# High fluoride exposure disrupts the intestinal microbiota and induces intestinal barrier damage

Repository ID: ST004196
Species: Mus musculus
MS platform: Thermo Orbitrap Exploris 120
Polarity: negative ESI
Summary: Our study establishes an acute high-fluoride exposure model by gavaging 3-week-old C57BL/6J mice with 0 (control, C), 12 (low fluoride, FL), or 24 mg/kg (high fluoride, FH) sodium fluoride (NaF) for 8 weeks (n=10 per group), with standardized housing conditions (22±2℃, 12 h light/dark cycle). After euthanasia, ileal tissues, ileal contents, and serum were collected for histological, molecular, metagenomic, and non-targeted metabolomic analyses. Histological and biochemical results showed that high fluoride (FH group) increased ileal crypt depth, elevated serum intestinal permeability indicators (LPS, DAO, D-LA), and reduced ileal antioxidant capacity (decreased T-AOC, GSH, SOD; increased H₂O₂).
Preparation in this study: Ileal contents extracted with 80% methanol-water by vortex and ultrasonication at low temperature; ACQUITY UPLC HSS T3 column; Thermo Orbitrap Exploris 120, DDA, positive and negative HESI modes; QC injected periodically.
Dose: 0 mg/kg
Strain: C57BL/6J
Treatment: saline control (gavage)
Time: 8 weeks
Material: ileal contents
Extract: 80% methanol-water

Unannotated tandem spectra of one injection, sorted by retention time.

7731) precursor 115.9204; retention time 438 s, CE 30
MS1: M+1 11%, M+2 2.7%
115.920:100 99.926:3

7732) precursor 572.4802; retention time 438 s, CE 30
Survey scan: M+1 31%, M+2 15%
80.965:100 202.929:49 152.996:35 116.928:34 112.937:31 166.904:30

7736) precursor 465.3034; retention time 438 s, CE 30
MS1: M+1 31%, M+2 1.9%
465.303:100 96.960:8

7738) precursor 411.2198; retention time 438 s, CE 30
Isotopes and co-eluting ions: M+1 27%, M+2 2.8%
411.220:100 116.928:30 367.230:12 100.933:7 84.939:6 349.219:4 393.208:3 99.926:2

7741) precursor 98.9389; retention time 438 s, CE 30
98.939:100 97.931:1

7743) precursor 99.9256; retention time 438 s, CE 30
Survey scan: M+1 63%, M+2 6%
99.926:100 83.931:2

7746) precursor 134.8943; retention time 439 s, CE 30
134.894:100 117.918:1

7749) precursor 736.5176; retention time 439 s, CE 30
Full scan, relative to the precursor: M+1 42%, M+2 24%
736.517:100 81.837:4 116.928:1

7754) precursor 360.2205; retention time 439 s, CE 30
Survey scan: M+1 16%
360.220:100 139.178:1 169.213:1 65.034:1 307.919:1

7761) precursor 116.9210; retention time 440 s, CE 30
99.926:100

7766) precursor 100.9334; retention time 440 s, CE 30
100.933:100 99.926:1

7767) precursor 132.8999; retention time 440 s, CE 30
115.920:100 100.933:23 132.900:14

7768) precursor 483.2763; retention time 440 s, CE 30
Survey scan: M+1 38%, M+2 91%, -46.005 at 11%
100.933:100 255.233:74 483.276:44 152.996:8 227.031:4

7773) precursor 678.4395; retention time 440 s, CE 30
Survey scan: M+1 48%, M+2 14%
116.928:100

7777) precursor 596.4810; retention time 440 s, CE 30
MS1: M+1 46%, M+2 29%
311.293:100 340.158:62 339.157:58 536.373:34 116.928:30 312.300:20 338.402:13 550.516:13 331.285:12

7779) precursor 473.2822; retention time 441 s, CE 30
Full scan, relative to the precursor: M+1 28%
473.282:100 52.588:4 124.886:1 387.180:1

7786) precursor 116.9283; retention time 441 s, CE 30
116.928:100 99.926:2

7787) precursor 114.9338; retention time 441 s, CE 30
114.934:100 99.926:12 97.931:2

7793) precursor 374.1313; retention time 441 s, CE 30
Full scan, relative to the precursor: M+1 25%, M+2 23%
374.131:100 338.155:63 103.912:24 119.907:16 135.902:12 118.900:11 99.926:6 96.112:3

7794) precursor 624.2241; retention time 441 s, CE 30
152.995:100 381.312:96 178.884:79 196.894:62 503.185:45 544.211:43 520.190:39 141.960:33 283.266:24 382.314:23

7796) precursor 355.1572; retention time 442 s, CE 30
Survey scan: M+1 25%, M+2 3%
355.157:100 116.928:41 311.168:18 100.933:10 84.939:9 293.157:6 337.146:3 99.926:3 174.863:2 309.315:2

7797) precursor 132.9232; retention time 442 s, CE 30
115.920:100 132.923:41 100.933:22 116.920:4

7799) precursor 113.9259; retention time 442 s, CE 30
113.926:100 97.931:3 44.998:1 46.002:1 68.996:1

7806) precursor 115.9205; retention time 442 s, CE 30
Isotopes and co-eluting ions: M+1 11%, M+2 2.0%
115.920:100 99.926:3

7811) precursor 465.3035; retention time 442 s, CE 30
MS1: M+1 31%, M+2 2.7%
465.303:100 96.960:8

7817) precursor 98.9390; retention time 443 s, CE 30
98.939:100 97.931:1 98.907:1

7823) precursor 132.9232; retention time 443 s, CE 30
117.918:100 102.932:22 115.920:10 61.789:6 64.757:6 99.338:6 44.232:6 45.367:6 63.608:5

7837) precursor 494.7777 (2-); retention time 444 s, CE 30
210.866:100 212.864:62 194.924:49 208.870:43 148.918:43 192.929:38 146.923:34 254.856:25 297.280:19 196.922:19

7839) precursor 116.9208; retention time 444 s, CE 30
99.926:100

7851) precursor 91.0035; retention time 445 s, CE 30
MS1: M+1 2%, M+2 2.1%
44.998:100

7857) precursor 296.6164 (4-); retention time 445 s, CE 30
296.616:100 162.884:3 496.273:2 206.874:1 497.275:1 132.924:1

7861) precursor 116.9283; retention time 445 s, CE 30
116.928:100 99.926:2

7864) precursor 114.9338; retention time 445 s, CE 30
114.934:100 99.926:3 97.931:2

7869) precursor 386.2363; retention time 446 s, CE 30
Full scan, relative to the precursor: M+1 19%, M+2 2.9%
386.236:100 274.789:1 273.789:1 360.184:1

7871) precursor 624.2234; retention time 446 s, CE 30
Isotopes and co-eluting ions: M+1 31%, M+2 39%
578.217:100 196.894:39 152.995:38 491.186:28 544.212:20 178.884:18 520.188:17 503.186:17 311.957:17 141.960:12

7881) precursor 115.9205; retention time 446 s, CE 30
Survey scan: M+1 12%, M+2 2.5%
115.920:100 99.926:7

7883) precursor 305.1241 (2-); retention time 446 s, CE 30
305.124:100 96.960:3 215.865:2 513.287:2 118.943:1 514.291:1 80.965:1 162.932:1 362.493:1 525.889:1

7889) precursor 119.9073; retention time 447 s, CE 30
119.907:100 59.014:4 45.999:1

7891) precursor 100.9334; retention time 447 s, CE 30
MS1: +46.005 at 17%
100.933:100 99.926:1 100.961:1

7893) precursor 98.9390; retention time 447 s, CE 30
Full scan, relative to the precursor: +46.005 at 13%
98.939:100 55.019:1

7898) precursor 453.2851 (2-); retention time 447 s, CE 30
407.279:100 306.749:17 217.860:7 307.750:5 152.996:4 263.866:3

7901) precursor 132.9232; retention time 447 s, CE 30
115.920:100 132.923:43 100.933:22

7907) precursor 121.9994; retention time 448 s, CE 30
41.998:100 121.999:58

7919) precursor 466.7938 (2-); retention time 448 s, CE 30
274.858:100 348.803:69 272.788:46 230.868:34 304.814:30 274.790:21 332.808:14 316.724:11 316.778:10 382.807:9

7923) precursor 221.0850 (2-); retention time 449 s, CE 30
221.085:100 96.960:44 345.210:27 176.859:5 346.213:5 347.223:2 183.856:2 184.856:1 177.860:1

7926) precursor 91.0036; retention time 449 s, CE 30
44.998:100

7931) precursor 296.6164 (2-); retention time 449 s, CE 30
296.616:100 96.960:3 496.273:3 134.894:1 497.278:1

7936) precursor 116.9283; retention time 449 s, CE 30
116.928:100 99.926:1

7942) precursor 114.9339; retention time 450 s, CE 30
114.934:100 97.931:2 99.926:1

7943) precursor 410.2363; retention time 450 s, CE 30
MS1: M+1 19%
410.236:100 152.996:2 173.871:1 78.968:1 276.772:1 174.872:1

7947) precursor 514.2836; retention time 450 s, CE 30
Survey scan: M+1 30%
514.283:100 57.144:4

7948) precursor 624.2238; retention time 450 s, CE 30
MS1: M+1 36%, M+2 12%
578.218:100 152.996:47 178.884:38 196.894:32 491.184:27 544.213:22 520.188:22 503.187:22 311.957:19 141.960:17

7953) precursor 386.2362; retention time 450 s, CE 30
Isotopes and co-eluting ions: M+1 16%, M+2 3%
386.236:100 273.789:1

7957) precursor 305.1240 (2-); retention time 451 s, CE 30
305.124:100 215.865:5 96.960:3 513.289:2 171.876:1 233.876:1 118.944:1 514.288:1 160.842:1 145.931:1

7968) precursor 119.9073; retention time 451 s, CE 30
119.907:100 59.014:3 81.953:1

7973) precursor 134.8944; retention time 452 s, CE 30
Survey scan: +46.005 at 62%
134.894:100 91.912:3 90.925:1 117.919:1

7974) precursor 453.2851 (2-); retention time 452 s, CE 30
407.279:100 217.860:18 263.866:12 306.749:5 145.931:4 307.856:3 235.871:3

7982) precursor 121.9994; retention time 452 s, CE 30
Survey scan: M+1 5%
41.998:100 121.999:61

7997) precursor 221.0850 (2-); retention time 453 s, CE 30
221.085:100 96.960:40 345.210:26 176.859:5 346.214:5 79.958:2 129.867:1 147.902:1

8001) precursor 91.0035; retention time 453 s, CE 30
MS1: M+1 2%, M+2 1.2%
44.998:100
